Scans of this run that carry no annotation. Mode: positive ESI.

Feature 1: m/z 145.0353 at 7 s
#mass/charge;RA
84.960;10000
97.008;407
99.044;542
102.970;2466
120.981;1379
121.966;1044
122.019;5352

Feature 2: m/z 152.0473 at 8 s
#mass/charge;RA
58.066;1945
59.073;3398
68.943;267
70.942;1083
77.929;143
84.960;927
88.004;222
88.953;173
92.950;201
100.024;872
102.948;301
102.970;188
105.003;895
106.964;161
107.000;153
110.060;171
111.968;1621
112.930;176
113.964;341
118.004;157
118.035;285
128.019;1897
129.021;406
129.979;323
130.017;210
131.974;193
143.976;189
146.030;362
152.047;10000

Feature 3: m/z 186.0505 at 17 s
#mass/charge;RA
55.935;522
75.936;540
84.960;8730
90.948;404
100.967;759
102.970;2256
114.956;456
115.954;420
115.964;475
116.952;484
116.962;461
116.972;972
116.997;475
117.980;1220
118.967;795
119.975;1506
120.981;1078
125.987;514
126.055;655
128.951;3022
132.957;634
133.964;798
134.962;549
134.973;611
135.008;558
143.997;1573
146.961;2334
150.968;591
162.007;810
162.968;812
163.003;591
163.035;10000
163.941;577
186.051;678

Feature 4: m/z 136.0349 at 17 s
#mass/charge;RA
84.960;620
97.008;1027
99.003;1714
113.019;3728
122.019;10000
126.955;592
136.035;2634

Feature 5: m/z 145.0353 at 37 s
#mass/charge;RA
84.960;10000
97.008;561
99.044;596
102.970;2451
120.981;1198
121.966;861
122.019;7393

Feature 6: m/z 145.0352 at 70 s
#mass/charge;RA
84.960;10000
97.008;657
99.044;648
102.970;2499
120.981;1241
121.966;848
122.019;7695

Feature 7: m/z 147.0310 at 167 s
#mass/charge;RA
64.928;1215
84.960;2250
88.953;2412
97.008;1971
105.954;462
122.020;1779
123.023;928
123.964;9658
124.015;10000
142.025;1200
147.031;506

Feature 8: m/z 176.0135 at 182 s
#mass/charge;RA
55.935;983
84.960;605
88.969;981
97.008;2081
106.992;4744
107.950;426
118.086;456
125.003;10000
125.961;523
128.951;4580
135.946;1759
142.165;456
146.961;2988
149.013;483
151.938;585
153.957;952
158.003;2627
176.014;2336

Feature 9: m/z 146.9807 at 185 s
#mass/charge;RA
64.928;1803
84.960;2693
88.953;1802
97.008;1309
102.970;862
105.954;1044
122.019;1571
123.023;479
123.965;10000
124.015;6860
142.026;831

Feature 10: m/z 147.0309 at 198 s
#mass/charge;RA
64.928;1809
84.960;1953
88.953;1226
97.008;1522
102.971;438
105.954;915
122.020;1176
123.964;10000
124.015;7070
142.026;1163

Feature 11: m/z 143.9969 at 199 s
#mass/charge;RA
56.965;1177
70.013;1428
79.018;10000
84.960;9165
88.023;6084
97.008;403
102.970;2277
120.024;795
120.981;1123
121.966;1339
122.019;3276

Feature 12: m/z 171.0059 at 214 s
#mass/charge;RA
99.003;1083
122.019;5840
125.961;503
130.966;766
132.004;1844
148.977;1183
150.014;10000

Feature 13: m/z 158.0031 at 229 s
#mass/charge;RA
55.935;2405
56.965;1202
72.937;461
78.997;583
88.969;603
90.948;560
97.008;4294
102.092;447
106.992;4265
115.964;492
125.003;10000
125.961;421
128.951;2615
135.946;1294
146.962;1886
153.956;1189

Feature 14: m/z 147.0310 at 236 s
#mass/charge;RA
64.928;1891
83.013;573
84.960;1512
88.953;960
97.008;627
105.954;808
122.020;1151
123.023;685
123.965;10000
124.015;6455
142.026;931

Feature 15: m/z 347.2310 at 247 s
#mass/charge;RA
56.047;637
76.899;719
80.948;2871
138.080;701
216.183;752
347.230;10000

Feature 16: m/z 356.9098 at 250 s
#mass/charge;RA
61.913;427
90.977;10000
220.935;4189
288.922;1993

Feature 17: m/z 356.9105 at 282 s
#mass/charge;RA
90.977;10000
183.859;410
214.777;435
220.935;4666
288.921;2113

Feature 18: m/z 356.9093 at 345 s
#mass/charge;RA
90.977;10000
220.935;4890
288.921;1415

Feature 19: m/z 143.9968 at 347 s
#mass/charge;RA
56.965;978
70.013;1376
79.018;10000
84.960;1040
88.023;5854
121.966;1832
122.019;438

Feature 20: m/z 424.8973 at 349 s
#mass/charge;RA
90.977;10000
220.935;6953
255.300;405
281.863;422
288.924;3064
377.058;411

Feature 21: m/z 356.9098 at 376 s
#mass/charge;RA
90.977;10000
220.935;5210
288.922;1754

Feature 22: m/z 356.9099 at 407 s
#mass/charge;RA
90.977;10000
220.935;6035
288.922;1738

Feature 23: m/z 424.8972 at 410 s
#mass/charge;RA
90.977;10000
220.935;6987
288.921;2698

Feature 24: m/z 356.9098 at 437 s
#mass/charge;RA
90.977;10000
220.935;4734
288.922;1644

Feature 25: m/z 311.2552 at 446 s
#mass/charge;RA
61.036;436
90.977;2181
107.967;1036
111.089;536
133.004;604
184.889;2119
287.120;539
311.255;10000

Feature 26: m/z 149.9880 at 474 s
#mass/charge;RA
54.028;698
56.050;1791
67.935;8296
86.007;862
87.004;7144
95.031;933
98.013;1311
100.024;1104
104.053;1935
105.034;1576
110.084;868
113.963;1046
126.972;10000
128.020;4399
133.032;1404
140.951;3425
144.983;1671

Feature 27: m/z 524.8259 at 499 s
#mass/charge;RA
90.977;401
174.801;480
184.889;10000
185.889;537
252.876;5186
261.868;407
320.864;3083
323.774;419
323.883;470

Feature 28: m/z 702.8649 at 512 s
#mass/charge;RA
57.064;497
64.978;578
74.972;583
90.977;4978
103.926;570
104.037;706
158.964;5176
166.093;677
226.952;10000
362.926;2888
674.237;649

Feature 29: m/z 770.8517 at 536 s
#mass/charge;RA
58.918;440
90.977;4316
158.964;5562
226.952;10000
331.412;776
362.926;2496
529.710;692
748.214;649

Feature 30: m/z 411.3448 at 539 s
#mass/charge;RA
69.885;531
73.043;572
90.977;1136
91.917;493
107.967;959
129.988;1063
140.068;714
184.889;918
289.240;672
411.346;10000

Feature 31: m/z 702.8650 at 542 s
#mass/charge;RA
90.977;4939
140.911;434
158.965;5684
167.958;461
226.952;10000
362.926;1359
415.042;406

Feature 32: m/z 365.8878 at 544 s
#mass/charge;RA
62.982;2625
68.053;471
90.977;2832
99.088;545
128.943;546
129.988;10000
184.889;5962
249.930;612

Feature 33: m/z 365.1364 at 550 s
#mass/charge;RA
62.982;2023
90.977;3831
129.988;10000
158.964;782
184.890;2861
189.788;490
365.138;2854

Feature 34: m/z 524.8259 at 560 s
#mass/charge;RA
120.142;690
124.853;734
147.886;691
184.889;10000
185.888;883
211.159;709
240.301;817
252.877;6758
280.010;946
320.864;3159
373.167;793

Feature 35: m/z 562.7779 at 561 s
#mass/charge;RA
90.977;10000
149.915;504
158.964;5967
190.906;512
226.952;1125
548.097;643

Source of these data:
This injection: blank or medium control
